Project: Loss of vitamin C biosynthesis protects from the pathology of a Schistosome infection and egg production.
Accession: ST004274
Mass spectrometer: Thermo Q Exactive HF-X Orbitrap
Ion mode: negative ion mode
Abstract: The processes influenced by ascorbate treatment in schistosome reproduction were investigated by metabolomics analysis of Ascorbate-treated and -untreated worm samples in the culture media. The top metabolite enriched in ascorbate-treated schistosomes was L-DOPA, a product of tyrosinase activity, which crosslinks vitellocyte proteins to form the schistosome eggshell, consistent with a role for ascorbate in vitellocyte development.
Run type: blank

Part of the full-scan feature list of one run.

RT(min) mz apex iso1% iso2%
7.89 401.168 5.6e4 - -
7.91 102.056 1.0e6 4 -
7.91 139.007 2.7e5 - -
7.91 320.011 1.9e5 - -
7.91 122.022 1.8e5 - -
7.91 101.062 1.2e5 - -
7.91 79.957 1.2e5 - -
7.91 180.033 7.0e4 - -
7.91 346.924 6.2e4 - -
7.91 154.015 6.2e4 - -
7.91 94.964 6.2e4 - -
7.91 289.909 6.0e4 - -
7.91 177.040 5.7e4 - -
7.91 270.899 5.0e4 - -
7.93 255.225 9.3e4 - -
7.93 156.944 8.3e4 - -
7.93 238.109 7.5e4 - -
7.95 195.051 8.1e5 8 -
7.95 225.100 1.6e5 - -
7.95 96.977 8.7e4 - -
7.95 123.009 6.7e4 - -
7.95 237.902 6.2e4 - -
7.95 173.000 5.5e4 - -
7.97 287.912 1.8e5 - -
7.97 364.890 1.1e5 - -
7.97 214.049 1.0e5 - -
7.97 72.009 9.8e4 - -
7.97 202.072 7.9e4 - -
7.97 355.978 7.7e4 - -
7.97 163.991 6.8e4 - -
7.97 228.052 6.7e4 - -
7.97 80.012 5.8e4 - -
7.97 293.891 5.6e4 - -
7.97 144.029 5.4e4 - -
7.97 179.035 5.2e4 - -
7.97 172.916 5.1e4 - -
7.97 305.997 5.1e4 - -
7.97 194.046 4.8e4 - -
7.99 232.925 1.2e6 - -
7.99 278.001 5.2e5 - -
7.99 231.060 4.2e5 - -
7.99 186.038 3.5e5 - -
7.99 235.954 2.6e5 - -
7.99 173.046 2.1e5 - -
7.99 161.994 1.7e5 - -
7.99 175.061 1.2e5 - -
7.99 189.077 9.9e4 - -
7.99 313.931 9.6e4 - -
7.99 201.041 9.0e4 - -
7.99 268.902 8.6e4 - -
7.99 239.899 7.3e4 - -
7.99 172.106 7.2e4 - -
7.99 162.020 5.6e4 - -
7.99 202.036 5.2e4 - -
8.01 170.997 3.7e5 - -
8.01 203.056 9.7e4 - -
8.01 172.036 8.9e4 - -
8.03 155.038 9.3e4 - -
8.03 173.831 5.6e4 - -
8.03 156.030 5.6e4 - -
8.03 151.051 5.5e4 - -
8.03 90.971 5.4e4 - -
8.03 208.020 5.1e4 - -
8.03 302.948 5.0e4 - -
8.05 174.088 1.2e5 - -
8.05 147.946 8.3e4 - -
8.05 218.986 6.8e4 - -
8.05 124.004 6.2e4 - -
8.05 138.988 5.7e4 - -
8.06 170.046 3.8e5 - -
8.06 446.152 1.7e5 - -
8.06 137.996 1.1e5 - -
8.06 251.989 5.2e4 - -
8.06 141.019 4.9e4 - -
8.08 88.040 1.7e6 - -
8.08 174.955 2.4e5 - -
8.08 216.051 1.5e5 - -
8.08 134.036 1.2e5 - -
8.08 131.083 1.1e5 - -
8.08 132.032 1.0e5 - -
8.08 366.886 6.0e4 - -
8.08 126.056 5.8e4 - -
8.08 456.858 5.8e4 - -
8.08 236.015 5.6e4 - -
8.10 174.829 2.3e5 - -
8.10 272.883 1.8e5 - -
8.10 119.011 1.4e5 - -
8.12 221.067 2.0e5 - -
8.12 132.982 1.1e5 - -
8.12 241.145 5.6e4 - -
8.12 523.060 5.2e4 - -
8.14 101.025 5.4e5 - -
8.14 231.979 1.8e5 - -
8.14 499.107 1.0e5 - -
8.14 474.146 8.7e4 - -
8.14 94.030 7.7e4 - -
8.14 437.097 7.5e4 - -
8.14 154.026 5.7e4 - -
8.14 139.975 4.9e4 - -
8.16 126.017 3.7e5 - -
8.16 483.133 2.0e5 18 -
8.16 423.112 1.3e5 - -
8.18 257.078 5.5e5 12 -
8.18 404.105 1.5e5 - -
8.18 303.070 8.8e4 - -
8.18 239.140 6.0e4 - -
8.18 193.035 5.8e4 - -
8.18 283.177 5.7e4 - -
8.18 363.091 5.2e4 - -
8.20 102.056 1.5e6 4 -
8.20 161.046 5.8e5 - -
8.20 194.906 5.1e5 - -
8.20 488.162 4.0e5 14 -
8.20 217.083 3.9e5 - -
8.20 197.040 1.9e5 - -
8.20 243.099 1.5e5 - -
8.20 134.036 1.3e5 - -
8.20 119.010 1.2e5 - -
8.20 257.055 1.0e5 - -
8.20 255.156 9.8e4 - -
8.20 188.057 7.8e4 - -
8.20 281.099 6.6e4 - -
8.20 215.068 5.8e4 - -
8.20 205.072 5.7e4 - -
8.20 267.072 5.0e4 - -
8.22 96.960 2.9e5 - -
8.22 184.002 1.3e5 - -
8.22 375.019 1.1e5 - -
8.22 339.200 1.1e5 - -
8.22 228.049 9.3e4 - -
8.22 195.906 9.3e4 - -
8.22 215.056 9.0e4 - -
8.22 510.144 7.8e4 - -
8.22 115.921 6.8e4 - -
8.22 199.073 6.6e4 - -
8.22 110.036 6.1e4 - -
8.22 204.005 6.0e4 - -
8.22 315.254 5.2e4 - -
8.22 167.058 5.1e4 - -
8.24 168.028 6.7e5 8 -
8.24 250.031 2.8e5 - -
8.24 320.011 2.3e5 - -
8.24 266.005 1.9e5 - -
8.24 315.081 1.9e5 - -
8.24 265.148 8.9e4 - -
8.24 397.988 8.2e4 - -
8.24 359.045 7.7e4 - -
8.24 337.063 5.8e4 - -
8.24 353.037 5.5e4 - -
8.26 247.094 2.6e5 - -
8.26 191.020 1.9e5 - -
8.26 152.047 1.6e5 - -
8.26 90.019 1.1e5 - -
8.26 246.146 6.3e4 - -
8.26 210.901 5.5e4 - -
8.26 217.072 5.0e4 - -
8.28 243.062 1.7e6 9 2
8.28 306.077 1.7e5 - -
8.28 177.041 9.8e4 - -
8.28 237.125 9.4e4 - -
8.28 259.013 7.0e4 - -
8.28 146.050 6.5e4 - -
8.28 282.208 6.2e4 - -
8.28 160.949 5.9e4 - -
8.28 145.014 5.9e4 - -
8.28 133.992 5.2e4 - -
8.30 230.013 6.1e5 - -
8.30 283.353 7.9e4 - -
8.32 100.986 1.4e5 - -
8.32 119.032 9.8e4 - -
8.34 154.947 9.5e5 - -
8.34 232.979 6.3e5 - -
8.34 173.957 4.2e5 16 -
8.34 292.892 2.9e5 - -
8.34 310.902 2.6e5 - -
8.34 370.869 1.9e5 - -
8.34 96.960 1.6e5 - -
8.34 292.946 1.3e5 - -
8.34 233.979 7.4e4 - -
8.35 115.004 1.8e5 - -
8.35 119.011 1.7e5 - -
8.35 154.012 1.5e5 - -
8.35 176.826 7.6e4 - -
8.35 141.056 5.1e4 - -
8.37 116.928 1.3e5 - -
8.37 236.015 1.3e5 - -
8.37 305.996 8.5e4 - -
8.37 231.016 6.5e4 - -
8.39 233.078 5.8e5 9 -
8.39 132.923 1.4e5 - -
8.39 251.989 1.1e5 - -
8.39 186.041 6.9e4 - -
8.39 383.973 6.3e4 - -
8.39 263.013 5.5e4 - -
8.41 189.041 1.4e5 - -
8.41 274.105 1.2e5 - -
8.41 132.058 9.3e4 - -
8.41 335.902 6.7e4 - -
8.41 225.008 5.2e4 - -
8.41 299.259 5.0e4 - -
8.43 174.041 4.7e5 - -
8.43 181.014 1.8e5 - -
8.43 134.036 1.3e5 - -
8.43 201.041 8.7e4 - -
8.43 265.083 4.9e4 - -
8.45 257.078 5.4e5 14 -
8.45 170.046 3.7e5 - -
8.45 255.157 1.2e5 - -
8.45 352.105 5.3e4 - -
8.45 126.056 5.1e4 - -
8.47 203.067 2.2e5 - -
8.47 185.057 1.4e5 - -
8.47 374.157 9.0e4 - -
8.47 255.241 7.3e4 - -
8.47 283.175 7.1e4 - -
8.47 418.902 6.7e4 - -
8.47 156.030 6.6e4 - -
8.49 239.017 4.7e5 - -
8.49 164.012 4.2e5 - -
8.49 147.030 3.7e5 - -
8.49 217.083 2.9e5 - -
8.49 165.014 1.5e5 - -
8.49 344.958 9.4e4 - -
8.49 114.980 7.3e4 - -
8.49 99.045 6.9e4 - -
8.49 196.984 6.9e4 - -
8.49 232.130 6.5e4 - -
8.49 433.015 6.2e4 - -
8.49 291.084 5.8e4 - -
8.49 151.040 4.8e4 - -
8.51 329.031 1.3e6 12 -
8.51 351.013 1.8e5 - -
8.51 260.999 1.3e5 - -
8.51 204.971 1.1e5 - -
8.51 276.973 5.8e4 - -
8.51 87.010 4.7e4 - -
8.53 106.041 2.8e5 - -
8.53 165.057 2.1e5 - -
8.53 366.986 1.0e5 - -
8.55 247.094 1.6e5 - -
8.55 215.068 1.1e5 - -
8.55 83.025 8.3e4 - -
8.55 311.296 5.3e4 - -
8.57 165.015 4.6e5 - -
8.57 77.040 1.2e5 - -
8.57 143.021 6.7e4 - -
8.57 194.046 6.3e4 - -
8.59 122.033 8.9e5 - -
8.59 155.071 8.9e4 - -
8.59 178.051 7.1e4 - -
8.59 248.057 6.3e4 - -
8.61 121.031 7.0e5 - -
8.61 215.033 4.9e5 - -
8.61 225.426 1.2e5 - -
8.61 255.310 1.2e5 - -
8.61 313.053 8.9e4 - -
8.61 151.061 8.0e4 - -
8.61 318.922 7.6e4 - -
8.61 328.985 7.0e4 - -
8.61 563.183 5.4e4 - -
8.63 239.077 1.1e6 12 -
8.63 243.062 3.6e5 - -
8.63 145.051 2.3e5 - -
8.63 159.030 1.5e5 - -
8.63 283.029 1.2e5 - -
8.63 286.917 4.8e4 - -
8.64 164.979 1.0e6 9 -
8.64 165.015 5.0e5 - -
8.64 121.005 2.9e5 - -
8.64 165.027 1.8e5 - -
8.64 217.030 1.5e5 - -
8.64 165.007 1.4e5 - -
8.64 121.027 1.3e5 - -
8.64 539.138 7.8e4 - -
8.64 242.176 5.4e4 - -
8.64 134.865 4.8e4 - -
8.66 165.058 1.0e6 8 -
8.66 167.023 7.1e5 - -
8.66 187.001 1.7e5 - -
8.66 220.945 1.6e5 - -
8.66 165.009 1.6e5 - -
8.66 383.120 1.5e5 - -
8.66 503.162 1.2e5 - -
8.66 141.048 7.1e4 - -
8.66 354.994 6.2e4 - -
8.66 220.887 6.1e4 - -
8.68 165.022 6.5e5 - -
8.68 77.040 1.9e5 - -
8.68 274.105 1.7e5 - -
8.68 254.961 1.2e5 - -
8.68 144.975 1.1e5 - -
8.68 284.978 9.5e4 - -
8.68 232.976 8.3e4 - -
8.68 158.082 7.7e4 - -
8.68 259.921 5.3e4 - -
8.68 426.961 5.3e4 - -
8.68 362.906 4.9e4 - -
8.70 353.028 9.6e4 - -
8.70 360.932 4.8e4 - -
8.72 89.024 1.7e6 - -
8.72 93.035 3.2e5 - -
8.72 121.005 2.2e5 - -
8.72 225.427 1.3e5 - -
8.72 340.924 1.3e5 - -
8.72 299.027 8.9e4 - -
8.72 352.105 5.9e4 - -
8.74 269.004 1.0e5 - -
8.74 236.919 8.6e4 - -
8.74 180.088 7.8e4 - -
8.74 155.046 6.4e4 - -
8.74 310.902 5.6e4 - -
8.74 169.993 5.2e4 - -
8.74 87.047 5.1e4 - -
8.76 118.051 1.6e5 - -
8.76 302.948 7.3e4 - -
8.76 416.962 5.0e4 - -
8.78 255.225 1.2e5 - -
8.78 156.994 9.7e4 - -
8.78 124.004 6.4e4 - -
8.80 165.059 7.6e5 - -
8.80 147.030 3.0e5 - -
8.80 213.186 9.9e4 - -
8.80 189.041 8.3e4 - -
8.82 164.980 9.9e5 - -
8.82 165.011 2.0e5 - -
8.82 165.028 1.7e5 - -
8.82 343.995 1.2e5 - -
8.82 255.159 9.5e4 - -
8.82 338.985 8.8e4 - -
8.82 219.062 6.0e4 - -
8.82 193.035 5.5e4 - -
8.82 138.988 4.9e4 - -
8.84 165.015 5.4e5 - -
8.84 374.157 1.4e5 - -
8.84 141.019 9.3e4 - -
8.84 225.428 8.6e4 - -
8.84 154.015 6.6e4 - -
8.86 175.025 1.4e5 - -
8.86 113.061 9.3e4 - -
8.86 167.058 5.9e4 - -
8.88 174.041 4.0e5 - -
8.88 233.155 6.4e4 - -
8.88 150.002 6.1e4 - -
8.88 238.109 4.8e4 - -
8.90 203.067 7.2e4 - -
8.90 282.208 6.6e4 - -
8.92 89.024 1.7e6 - -
8.92 103.004 6.9e5 - -
8.92 147.030 3.0e5 - -
8.92 119.037 1.7e5 - -
8.92 122.035 7.0e4 - -
8.92 238.994 6.9e4 - -
8.93 262.955 1.7e5 - -
8.93 356.993 1.0e5 - -
8.93 191.056 7.4e4 - -
8.93 286.974 6.2e4 - -
8.93 665.214 5.8e4 - -
8.93 418.902 5.8e4 - -
8.93 241.181 5.3e4 - -
8.93 234.921 4.8e4 - -
8.95 165.016 2.9e5 - -
8.95 352.997 2.3e5 - -
8.95 246.981 1.6e5 - -
8.95 119.011 1.2e5 - -
8.95 172.830 7.5e4 - -
8.95 278.929 6.4e4 - -
8.95 292.946 6.1e4 - -
8.95 165.040 5.8e4 - -
8.95 283.177 5.1e4 - -
8.95 101.058 5.1e4 - -
8.95 156.944 4.9e4 - -
8.95 204.913 4.9e4 - -
8.97 260.089 2.3e5 - -
8.97 106.041 2.3e5 - -
8.97 255.309 1.2e5 - -
8.97 77.040 1.2e5 - -
8.97 354.994 1.2e5 - -
8.97 283.353 6.3e4 - -
8.99 374.132 8.7e4 - -
8.99 263.013 6.9e4 - -
9.01 145.014 3.7e5 - -
9.01 348.001 1.6e5 - -
9.01 155.038 8.0e4 - -
9.01 347.003 7.3e4 - -
9.01 141.048 6.6e4 - -
9.01 202.029 5.2e4 - -
9.03 223.020 1.2e5 - -
9.03 158.970 1.2e5 - -
9.05 133.014 6.6e5 - -
9.07 77.040 1.1e5 - -
9.07 153.031 1.0e5 - -
9.07 80.012 6.0e4 - -
9.07 221.082 5.6e4 - -
9.09 156.991 1.3e6 - -
9.09 164.979 5.1e5 - -
9.09 121.005 1.6e5 - -
9.09 165.027 8.7e4 - -
9.09 158.046 5.1e4 - -
9.09 187.134 4.8e4 - -
9.11 165.060 3.3e5 - -
